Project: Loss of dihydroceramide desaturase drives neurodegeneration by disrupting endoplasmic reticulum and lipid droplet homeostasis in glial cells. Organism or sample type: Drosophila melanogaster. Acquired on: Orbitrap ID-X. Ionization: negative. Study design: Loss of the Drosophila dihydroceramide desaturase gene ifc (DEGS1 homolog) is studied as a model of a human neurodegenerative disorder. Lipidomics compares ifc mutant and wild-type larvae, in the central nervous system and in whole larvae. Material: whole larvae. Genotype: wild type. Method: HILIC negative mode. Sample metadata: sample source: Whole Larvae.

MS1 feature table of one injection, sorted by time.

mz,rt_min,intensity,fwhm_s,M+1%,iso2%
98.025,6.09,2.7e4,8,-,-
99.020,6.10,4.7e4,5,-,-
114.020,6.11,6.1e4,10,-,-
966.948,6.11,2.4e4,8,99,-
644.297,6.12,1.3e4,5,63,-
196.062,6.13,1.1e5,9,9,-
299.097,6.13,1.3e4,6,-,-
817.174,6.13,1.2e4,5,39,-
167.044,6.14,3.4e4,11,-,-
313.113,6.14,2.4e4,7,9,-
95.025,6.14,2.0e4,10,-,-
121.029,6.14,1.2e4,5,-,-
808.174,6.15,1.4e5,6,28,-
78.959,6.15,6.3e4,2,-,-
129.019,6.15,3.3e4,2,-,-
794.159,6.15,2.3e4,7,27,-
160.061,6.15,1.5e4,9,-,-
664.107,6.15,1.2e4,6,-,-
103.040,6.17,4.1e4,8,-,-
146.059,6.17,5.6e4,9,-,-
663.106,6.17,5.5e4,6,22,-
540.055,6.17,5.0e4,7,17,9
83.025,6.17,3.7e4,2,-,-
96.970,6.17,3.1e4,11,-,-
101.072,6.17,2.4e4,9,-,-
215.115,6.18,1.6e5,8,7,-
834.119,6.18,7.1e4,7,33,11
167.021,6.18,4.4e4,2,-,-
346.055,6.18,2.6e4,2,-,-
339.057,6.18,1.7e4,7,-,-
131.049,6.18,1.3e4,2,-,-
131.049,6.18,1.2e4,2,-,-
172.010,6.19,1.5e5,8,-,-
73.029,6.19,2.5e4,10,-,-
113.036,6.20,1.8e5,6,-,-
112.052,6.20,4.5e4,5,-,-
76.970,6.20,4.4e4,4,-,-
132.043,6.20,1.2e4,8,-,-
540.057,6.20,4.0e4,3,22,-
317.075,6.20,3.2e4,5,-,-
152.996,6.20,2.8e4,7,-,-
357.103,6.20,1.2e4,3,-,-
685.138,6.21,2.3e4,2,-,-
109.041,6.21,1.9e4,14,-,-
130.041,6.21,1.4e4,11,-,-
515.036,6.22,1.2e4,5,-,-
99.020,6.23,6.2e4,4,-,-
473.164,6.23,5.5e4,7,21,-
98.025,6.23,3.5e4,13,-,-
171.001,6.23,1.4e4,8,-,-
187.109,6.23,1.3e4,8,-,-
96.009,6.23,1.3e4,32,-,-
78.959,6.24,1.6e5,6,-,-
202.079,6.24,9.8e4,9,-,-
91.022,6.24,9.1e4,6,-,-
855.243,6.24,5.0e4,5,28,-
90.010,6.24,3.6e4,16,-,-
173.488,6.24,3.4e4,5,-,-
685.140,6.24,3.0e4,3,39,-
341.099,6.24,2.4e4,4,-,-
82.030,6.24,2.0e4,24,-,-
810.143,6.24,1.6e4,4,-,-
829.299,6.24,1.6e4,3,-,-
74.991,6.24,1.3e4,9,-,-
91.030,6.24,4.6e4,6,-,-
145.066,6.24,4.5e4,8,-,-
89.024,6.26,1.4e5,5,-,-
319.043,6.26,9.7e4,7,9,-
130.087,6.26,8.3e4,14,-,-
141.021,6.26,5.5e4,5,-,-
377.085,6.26,1.6e4,7,-,-
91.022,6.27,8.3e4,4,-,-
302.056,6.27,5.2e4,7,-,-
83.025,6.27,4.5e4,12,-,-
515.129,6.27,2.2e4,5,-,-
496.180,6.27,2.0e4,7,23,-
121.029,6.27,1.7e4,24,-,-
495.044,6.27,1.4e4,5,-,-
683.228,6.27,8.0e4,6,24,-
384.115,6.27,4.5e4,7,21,-
696.190,6.27,4.5e4,5,-,-
487.132,6.27,2.6e4,5,21,-
524.177,6.27,1.7e4,3,-,-
94.982,6.27,1.4e4,8,-,-
121.041,6.28,2.9e4,29,-,-
526.088,6.28,1.3e4,4,-,-
91.030,6.29,4.6e4,8,-,-
167.021,6.29,4.6e4,3,-,-
173.489,6.29,3.2e4,4,-,-
670.247,6.29,2.9e4,5,48,-
665.148,6.29,1.4e4,6,-,-
78.959,6.30,1.9e5,2,-,-
130.087,6.30,9.0e4,9,-,-
141.021,6.30,5.3e4,2,-,-
95.962,6.30,2.4e4,2,-,-
502.112,6.30,2.2e4,4,-,-
104.035,6.30,1.3e5,2,-,-
354.072,6.30,4.7e4,5,-,-
328.128,6.30,4.6e4,7,14,-
401.130,6.30,2.9e4,8,18,-
473.164,6.30,2.1e4,3,-,-
169.012,6.30,1.7e4,9,-,-
866.295,6.30,1.6e4,5,-,-
103.040,6.31,1.9e5,7,-,-
323.028,6.31,1.4e5,9,10,-
672.214,6.31,7.1e4,5,24,-
567.181,6.31,1.3e4,6,-,-
99.020,6.32,5.9e4,9,-,-
102.028,6.32,1.6e4,10,-,-
330.096,6.32,1.2e4,5,-,-
85.030,6.33,1.2e5,7,-,-
141.021,6.33,5.3e4,6,-,-
102.056,6.33,4.5e4,14,-,-
524.177,6.33,4.4e4,6,21,-
76.970,6.33,4.0e4,16,-,-
227.115,6.33,3.5e4,9,-,-
548.191,6.33,1.8e4,2,-,-
584.197,6.33,1.6e4,6,-,-
122.985,6.33,5.5e4,8,-,-
152.012,6.33,2.0e4,9,-,-
855.281,6.33,1.7e4,5,37,-
168.991,6.34,1.6e4,7,-,-
103.040,6.35,1.6e5,4,6,-
280.036,6.35,1.5e5,6,-,-
95.962,6.35,4.8e4,6,-,-
300.049,6.35,4.3e4,9,-,-
225.065,6.35,4.1e4,8,-,-
707.243,6.35,4.0e4,6,-,-
487.179,6.35,3.4e4,4,-,-
548.192,6.35,2.2e4,3,16,-
89.024,6.36,1.3e5,6,-,-
245.063,6.36,3.0e4,8,-,-
670.247,6.36,1.4e4,4,-,-
168.043,6.36,1.1e5,7,4,-
242.080,6.36,3.9e4,7,-,-
200.069,6.36,1.3e4,7,-,-
91.022,6.37,8.5e4,4,-,-
90.010,6.37,2.8e4,2,-,-
183.062,6.37,2.2e4,7,-,-
287.102,6.38,2.6e4,6,-,-
446.152,6.39,1.7e4,6,-,-
548.193,6.39,1.7e4,3,-,-
85.030,6.40,4.1e4,3,-,-
131.046,6.41,1.1e5,6,-,-
103.040,6.41,8.6e4,2,-,-
83.025,6.41,3.6e4,2,-,-
117.019,6.44,7.0e4,2,-,-
99.020,6.44,5.9e4,5,-,-
103.040,6.44,6.4e4,2,-,-
91.022,6.45,1.1e5,3,-,-
91.030,6.45,5.2e4,4,-,-
143.035,6.45,2.9e4,9,9,13
159.031,6.45,2.3e4,11,-,-
229.012,6.46,1.7e5,6,5,2
117.019,6.46,1.2e5,2,-,-
130.087,6.46,9.6e4,3,-,-
180.067,6.46,8.2e4,3,9,-
112.052,6.46,6.0e4,23,5,-
141.021,6.46,5.8e4,12,-,-
83.025,6.46,4.9e4,4,5,-
90.010,6.46,4.3e4,9,-,-
167.021,6.46,3.9e4,2,-,-
179.056,6.46,3.5e4,7,-,-
157.052,6.46,1.9e4,11,-,-
133.014,6.46,1.9e4,7,-,-
487.179,6.46,1.5e4,5,-,-
130.041,6.46,1.4e4,5,-,-
260.125,6.46,1.4e4,7,-,-
284.268,6.46,1.3e4,26,-,-
662.104,6.46,1.3e4,4,-,-
203.067,6.46,1.3e4,6,-,-
513.125,6.46,1.2e4,4,-,-
221.067,6.47,2.6e4,7,-,-
163.025,6.47,2.4e4,4,-,-
99.020,6.48,5.8e4,5,-,-
91.030,6.48,4.6e4,3,-,-
556.164,6.48,3.3e4,2,18,-
113.024,6.48,2.0e4,15,-,-
540.056,6.48,1.2e4,7,27,-
117.019,6.48,7.1e4,3,-,-
96.977,6.48,1.3e4,2,-,-
145.014,6.50,1.1e5,2,-,-
259.023,6.50,1.8e4,10,-,-
158.925,6.51,5.0e4,2,-,-
103.040,6.51,3.8e4,4,-,-
556.166,6.51,3.1e4,4,20,-
268.984,6.51,1.9e4,7,-,-
440.089,6.51,1.8e4,6,-,-
429.104,6.51,1.5e4,3,-,-
243.039,6.51,1.4e4,6,-,-
540.052,6.51,1.4e4,5,-,-
130.041,6.51,1.2e4,3,-,-
83.025,6.52,3.6e4,5,-,-
274.105,6.52,2.4e4,7,17,-
152.996,6.52,2.0e4,8,-,-
625.061,6.53,1.2e4,5,-,-
158.925,6.54,1.1e5,2,-,-
167.021,6.54,2.5e4,2,-,-
211.001,6.54,2.2e4,14,-,-
410.001,6.54,1.6e4,7,-,-
